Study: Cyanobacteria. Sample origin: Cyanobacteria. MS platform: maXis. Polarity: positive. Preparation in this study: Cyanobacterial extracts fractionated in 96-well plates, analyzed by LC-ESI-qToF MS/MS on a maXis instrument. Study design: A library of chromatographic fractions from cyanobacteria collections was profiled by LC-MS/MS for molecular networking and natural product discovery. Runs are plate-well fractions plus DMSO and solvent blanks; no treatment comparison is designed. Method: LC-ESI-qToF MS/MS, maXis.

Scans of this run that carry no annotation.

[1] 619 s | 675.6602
peak_mz|Relative intensity
153.1242|5
303.3062|7
321.3181|12
338.3427|100
339.3457|18
404.9226|4
419.2690|15
420.2692|6

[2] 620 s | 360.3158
peak_mz|Relative intensity
158.9623|49
199.1478|16
222.9348|16
226.9526|100
314.2585|17
329.1620|16

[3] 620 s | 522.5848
peak_mz|Relative intensity
146.0666|58
184.8885|63
205.9402|81
223.0745|61
228.9903|70
247.0676|56
252.8734|70
253.8872|55
270.3192|50
305.1726|66
320.8780|64
336.9387|84
385.1693|63
386.1582|56
395.6774|59
415.2621|67
441.1030|59
451.3727|100
452.3681|63
457.9738|59
461.3577|72
519.4263|56
519.5693|58
520.2500|66
520.3272|73
520.5919|94
520.9494|69

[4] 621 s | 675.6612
peak_mz|Relative intensity
95.1076|6
97.0635|5
125.1280|6
139.1481|6
155.1372|7
170.1541|5
209.1833|5
221.1908|6
226.9528|8
243.8961|5
279.1918|10
303.3094|9
320.8484|5
321.3273|5
321.3620|7
332.8011|5
333.8259|5
334.1750|7
335.1290|8
335.3039|5
338.3450|100
339.3457|25
357.0878|5
360.3193|5
362.9451|6
419.2179|7
419.2705|45
420.2743|17
421.2804|10
435.3365|6
472.9165|7
474.9183|5
507.2711|6
541.8352|7
643.3929|6
673.3091|6

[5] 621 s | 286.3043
peak_mz|Relative intensity
284.2963|100

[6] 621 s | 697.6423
peak_mz|Relative intensity
158.9635|4
226.9491|11
242.9304|5
338.3394|4
360.3250|100
361.3305|29
362.3320|7
363.9354|4
401.3592|5
431.9090|4

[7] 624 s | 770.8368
peak_mz|Relative intensity
158.9612|8
223.0615|9
226.9506|100
270.9789|8
273.1325|8
275.1229|9
294.9305|8
298.9859|8
301.1737|13
348.2798|9
353.0243|9
362.9295|41
404.8217|8
412.2964|9
430.9144|23
431.9523|8
432.1633|9
432.9346|10
437.2010|10
467.5536|8
498.8989|60
546.9810|8
563.7726|9
566.4049|8
566.8865|42
567.8857|11
588.2720|8
608.7661|9
613.7311|8
633.0869|7
634.8785|18
637.5417|8
638.3762|11
645.7849|9
691.2185|10
735.4410|8

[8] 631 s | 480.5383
peak_mz|Relative intensity
150.0154|60
226.9544|100
240.9131|39
256.2617|48
271.3195|43
288.9396|54
302.1810|61
347.1697|45
387.8003|44
395.2316|46
400.9256|41
413.2585|38
424.7595|48
434.8523|45
439.1303|45
443.3060|59
445.2778|67
478.2807|40
478.3351|49
478.5493|39

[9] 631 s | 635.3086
peak_mz|Relative intensity
90.9796|15
158.9643|27
226.9499|100
263.1336|19
267.0742|21
268.1715|15
294.9373|22
312.1783|16
362.9256|49
377.2142|14
393.1925|15
395.3068|16
430.9147|46
452.7935|14
459.2067|14
459.2471|15
460.2197|20
461.2401|24
487.2155|16
495.5512|14
533.2478|23
537.2948|15
561.2778|91
562.2842|26
562.3315|18
563.2974|55
565.0155|15
569.3666|30
569.8563|15
597.4013|16
598.3942|20
598.9152|15
599.7728|15
607.3082|20
633.4041|20
633.4409|22

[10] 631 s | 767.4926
peak_mz|Relative intensity
110.8811|22
158.9641|36
185.9172|14
226.9520|100
227.9359|12
227.9660|13
238.9066|16
252.8750|17
294.9350|12
349.2347|17
362.9276|20
363.9404|16
420.8919|13
430.9131|31
431.1827|16
431.8991|14
498.8985|33
566.8820|19
567.8776|9
581.5947|12
586.8481|14
612.4245|13
614.5246|13
634.8784|22
662.8445|20
692.2647|14
697.0172|11
699.3050|18
702.8834|12
761.8132|18
764.8080|13
765.1569|13
765.5062|35

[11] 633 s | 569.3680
peak_mz|Relative intensity
151.1492|10
158.9650|33
159.9659|10
210.2320|12
226.9531|92
227.9554|10
228.9627|11
228.9958|10
238.1361|10
268.9620|11
284.2270|12
294.9391|59
299.3483|10
302.2343|18
303.2488|15
305.0016|10
316.2263|12
334.2399|10
362.9267|100
363.9290|11
364.9285|22
369.1628|13
386.9244|10
430.9109|47
431.9207|27
435.0367|11
437.1545|13
496.4442|10
502.8641|11
505.6083|11
522.5564|14
525.0449|12
533.3301|19
534.3300|12
566.6163|17
567.4507|12

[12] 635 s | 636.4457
peak_mz|Relative intensity
108.8643|15
158.9670|47
226.9532|100
228.9569|11
263.1152|13
294.9570|16
298.9252|11
304.8525|13
362.9280|56
379.2413|11
384.8292|12
399.2641|11
408.8298|12
430.9112|29
431.9275|9
498.9003|12
535.3616|13
561.2701|19
563.3213|16
569.3787|26
588.9938|13
601.9128|13
608.2972|11
632.4385|11
633.4223|20
634.1475|8
634.3320|14
634.4123|13
634.6980|11
634.8724|8

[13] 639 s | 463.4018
peak_mz|Relative intensity
90.9798|37
122.0740|32
155.0648|35
158.9634|37
214.2623|44
226.9488|100
228.9112|43
242.2971|33
460.2838|40
463.4022|61

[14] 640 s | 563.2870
peak_mz|Relative intensity
158.9660|70
193.0821|17
220.9444|19
226.9539|60
271.3135|16
286.8701|20
293.1677|18
294.9365|16
294.9491|31
315.0764|15
362.4210|12
362.9296|58
383.8916|20
424.8941|14
430.9137|100
433.2018|10
435.2553|12
438.5218|18
447.2235|37
448.2523|18
461.2327|21
495.3796|18
507.2598|10
507.3454|16
532.8670|20
534.2598|12
535.2686|17
535.2955|18
536.2714|33
536.3069|25
557.4208|17
559.4951|17
561.1205|15
561.3959|13

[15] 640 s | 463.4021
peak_mz|Relative intensity
135.0530|56
209.9634|39
226.9529|82
295.8524|39
326.8862|45
377.8515|38
429.8251|38
454.7449|39
460.4160|44
461.4501|40
461.7280|59
463.4075|100

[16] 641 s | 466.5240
peak_mz|Relative intensity
155.9581|45
158.9726|45
214.1774|48
227.2066|48
242.2824|100
246.9662|43
260.8852|49
301.8009|53
362.9319|45
463.2898|41
463.4141|84
463.4826|44
464.4267|43

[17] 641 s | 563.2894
peak_mz|Relative intensity
107.9644|39
123.9391|35
158.9635|97
159.9705|35
161.0573|31
162.9090|37
226.9489|57
228.1316|44
256.2668|40
288.9190|34
289.1971|44
289.9049|39
293.2151|43
294.9388|36
354.8967|32
362.9308|74
364.3590|29
365.1953|29
389.3230|37
407.8750|31
430.9106|77
434.2512|31
435.2626|100
436.2319|52
436.2627|62
437.2509|32
448.2253|57
461.2393|68
514.9947|32
524.3185|44
526.3348|33
536.2932|42
541.1269|35
547.2650|38
560.3776|67
561.3868|51

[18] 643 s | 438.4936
peak_mz|Relative intensity
214.2527|76
215.0993|34
249.1803|36
259.0917|40
301.1707|100
308.9104|55
341.3728|37
362.3337|34
369.1624|36
380.3203|42
422.4054|42
436.4988|34

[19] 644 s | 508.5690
peak_mz|Relative intensity
165.0558|56
184.8853|21
186.8911|39
216.9223|32
256.2712|32
256.2967|42
284.3450|30
303.1246|35
373.1705|34
381.7978|43
388.8576|33
405.2923|34
441.3006|24
460.1571|36
470.8238|32
477.8766|30
506.5240|33
506.5657|100

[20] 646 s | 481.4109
peak_mz|Relative intensity
122.1008|58
158.0762|48
163.0013|60
226.9488|100
235.1482|78
279.9753|48
298.9151|58
341.0135|53
347.1829|52
347.2570|49
369.2017|47
371.7800|52
381.8716|58
383.2239|48
386.8311|47
404.8637|55
408.3312|49
412.0726|51
413.2631|55
440.1178|58
441.1315|91
441.2983|81
442.2958|47
470.4136|60
473.9991|48
476.3246|48
479.3506|51
479.4154|79
479.5575|53
479.6970|47

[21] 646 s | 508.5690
peak_mz|Relative intensity
146.0641|72
164.1315|84
187.1470|69
208.1051|60
226.9465|81
250.8801|69
256.2950|76
270.3286|74
286.3420|69
301.1802|65
306.8986|81
308.8937|100
332.8483|76
347.2682|69
350.0891|78
371.1647|57
442.2946|45
446.7054|79
471.8178|65
472.0987|62
505.4067|64
506.4509|71
506.5617|98

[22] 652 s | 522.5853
peak_mz|Relative intensity
121.9791|20
146.1162|20
182.8981|26
226.9486|31
246.1190|19
252.8765|30
270.3112|52
271.3195|21
278.2180|20
302.9773|19
320.8644|100
321.8653|19
354.8812|21
362.9255|19
385.9134|21
386.8550|22
388.8509|100
414.9919|22
441.2942|33
456.8440|33
464.5239|20
471.1104|20
479.4806|20
481.0727|29
486.2422|20
515.9656|30
517.7439|19
519.3257|22
519.3604|22
519.4720|65
519.5253|19
519.8157|26
519.8539|29
520.5742|65
520.6555|32

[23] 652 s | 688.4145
peak_mz|Relative intensity
200.9454|39
219.1737|35
226.9495|100
227.9630|56
245.0840|31
261.1646|48
276.1205|57
294.9334|41
330.1068|42
352.8594|36
402.0787|35
409.7699|35
425.2683|38
460.2237|57
463.3021|56
554.8333|47
566.9000|47
597.4500|40
619.5230|71
676.5555|40
685.4402|97
686.4230|44

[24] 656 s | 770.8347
peak_mz|Relative intensity
132.9848|7
158.9662|19
201.0501|7
218.1308|8
224.8905|9
226.9489|71
227.9592|7
229.9570|7
294.9382|8
354.8292|8
362.9264|43
363.9278|11
375.1709|10
383.9224|7
430.9115|66
431.9135|13
498.9030|100
498.9486|24
499.2228|7
500.8429|8
513.8661|7
556.8612|8
566.8934|39
567.8849|7
568.9011|9
580.5016|7
582.2101|8
590.9931|8
625.8463|9
634.8743|32
636.8768|8
680.7771|7
680.9692|7
702.8554|18
768.1890|7
768.7595|9

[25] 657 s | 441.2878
peak_mz|Relative intensity
226.9532|7
242.2878|6
376.4187|4
406.2103|5
422.3696|5
438.5051|100
439.2718|6
439.5070|87

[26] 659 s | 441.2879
peak_mz|Relative intensity
306.8933|7
315.1638|6
371.1587|5
372.1555|5
438.5042|100
439.2773|4
439.5067|73

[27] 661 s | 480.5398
peak_mz|Relative intensity
220.8710|16
226.9555|15
236.0462|16
243.9394|18
253.9662|16
254.2994|18
326.3619|23
414.2686|16
441.2976|100
442.3060|52
442.3549|15
443.3041|28
475.8161|17
478.3023|23

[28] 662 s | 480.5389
peak_mz|Relative intensity
117.0517|15
184.8938|12
192.0222|10
226.9617|11
256.2743|11
256.2870|11
272.9705|7
281.1488|11
412.9129|11
440.5012|11
441.3001|100
442.3063|9
445.1335|11
445.2745|10
477.3807|18
478.5424|9

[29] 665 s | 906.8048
peak_mz|Relative intensity
158.9662|22
210.1019|9
213.9447|12
216.9216|10
217.1180|9
218.8871|10
226.9513|100
247.1730|8
268.8636|12
294.9402|11
362.9167|17
378.8969|8
396.9478|11
420.8971|9
430.9150|17
446.2076|12
453.5319|10
456.8441|11
465.1945|10
466.5520|13
494.5658|23
498.9045|14
558.8456|8
586.4687|9
612.7561|8
622.3317|10
634.8716|29
702.7690|9
702.8562|35
704.8479|8
709.2845|10
770.8585|19
771.8452|8
838.8255|16
839.2584|10
839.5640|8

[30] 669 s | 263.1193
peak_mz|Relative intensity
253.0141|16
254.7520|13
261.1310|100

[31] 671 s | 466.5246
peak_mz|Relative intensity
128.9523|49
146.1139|60
158.9653|100
226.9577|53
230.9120|45
242.2860|59
352.7967|56
463.2775|49
463.3460|46
463.5260|45
464.5228|80

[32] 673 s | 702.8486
peak_mz|Relative intensity
135.0412|10
158.9646|57
159.9639|7
216.0719|11
226.9511|100
227.9451|8
227.9692|8
228.1435|8
260.2072|7
268.9774|7
294.9318|12
301.1771|6
315.1819|7
352.8036|7
362.9244|31
427.2946|8
427.3233|7
430.9167|58
431.9146|8
432.2169|7
432.9165|7
460.2188|7
492.1370|8
494.5661|7
498.9017|28
563.3519|8
566.8851|22
567.9198|7
569.3009|8
569.3627|7
578.6134|7
609.7828|8
634.9108|8
681.4832|8
700.4140|6
700.4979|7

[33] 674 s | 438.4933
peak_mz|Relative intensity
217.0768|55
242.2876|69
259.0240|62
266.8698|45
271.2871|52
284.2867|48
301.1829|82
302.1849|100
315.2211|48
371.1646|57
394.1527|48
436.2320|68
436.4998|39

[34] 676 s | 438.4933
peak_mz|Relative intensity
150.8849|70
184.8893|67
214.2551|74
232.9005|69
242.2802|100
301.1744|75
302.1716|82
315.1615|64
322.8558|51
342.2155|66
343.2251|61
345.8074|77
371.1599|70
374.0082|57
379.1412|61
406.2133|89
431.3701|69

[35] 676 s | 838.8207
peak_mz|Relative intensity
226.9529|100
227.9483|11
294.9355|21
296.8978|13
301.1691|9
362.9227|68
364.9324|14
369.1472|8
373.1080|8
401.2464|10
430.9125|54
431.9116|8
433.2904|9
441.0850|9
442.0679|9
498.9061|17
505.1380|8
535.2455|10
563.9959|8
566.8818|27
567.8857|8
571.8554|8
601.4673|10
619.2881|11
628.3745|8
634.8884|23
636.8749|8
666.8394|9
699.0704|9
702.8701|74
702.9332|9
704.9187|9
770.8572|17
771.8596|14
782.7673|10
808.7169|9

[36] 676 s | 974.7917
peak_mz|Relative intensity
158.9651|17
226.9510|100
243.9483|11
263.1280|13
294.9383|18
301.1774|22
302.1750|11
318.0088|12
362.9295|22
374.8940|12
430.9129|15
431.9036|10
466.5361|9
472.8156|12
494.2687|12
494.5210|11
540.8919|9
566.8855|14
585.5200|12
634.8669|13
637.8949|10
641.1162|12
654.3574|10
658.7995|11
676.5266|9
702.8535|32
703.8516|9
720.5726|9
770.8501|31
838.8459|10
857.9574|10
875.8013|13
883.0789|10
889.7870|11
897.0748|9
970.8738|10

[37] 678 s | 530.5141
peak_mz|Relative intensity
158.9619|17
159.9680|7
191.1481|5
193.0819|6
194.1121|7
226.9522|100
241.9561|6
242.9168|7
277.1736|7
281.7018|5
326.8856|6
362.9264|10
370.0993|6
387.1661|7
393.3036|7
394.8643|7
394.8960|5
430.9132|10
448.6785|7
463.4092|27
464.4231|14
466.2120|6
471.6772|5
473.3689|5
496.3177|6
496.8426|7
509.3374|8
528.3918|5
528.5545|12

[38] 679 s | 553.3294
peak_mz|Relative intensity
187.1026|5
190.9802|4
226.9667|6
250.3024|4
298.3325|5
386.1636|8
433.2523|4
441.2251|9
472.9186|4
492.5476|4
496.9841|4
497.2782|100
498.2838|41
499.2875|10
506.5517|5
508.5443|4
515.3020|6
517.9122|5
538.3082|4
539.3691|5
550.8282|4
551.4684|6
553.3289|6

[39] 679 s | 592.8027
peak_mz|Relative intensity
184.8886|10
216.9184|5
232.9032|7
252.8730|9
270.3143|6
273.1458|6
282.3168|5
295.1645|6
301.1754|5
311.2817|5
330.8454|6
330.8780|5
340.3580|6
351.3213|6
362.9084|6
388.8578|6
395.3549|7
421.9426|5
424.1614|6
434.8862|7
441.2141|22
442.2189|6
456.8396|6
490.5447|5
494.5644|6
497.2779|100
498.2839|26
499.2762|11
524.8337|10
539.3044|6
550.5865|6
553.3399|14
554.3413|9
589.5250|6
589.7455|8
590.3953|7

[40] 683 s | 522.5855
peak_mz|Relative intensity
107.9962|25
159.0089|30
181.1235|26
184.9349|45
216.9756|47
227.0164|36
228.0060|25
238.9451|25
258.1729|24
306.9674|22
307.9167|23
318.9539|24
320.9389|49
321.9624|28
330.9243|25
364.2744|30
379.3272|23
385.2665|29
388.9388|55
453.4910|39
456.9451|38
489.4138|37
489.9335|27
493.9158|26
519.4598|30
519.5399|23
519.9349|33
520.0711|28
520.4838|26
520.7009|100
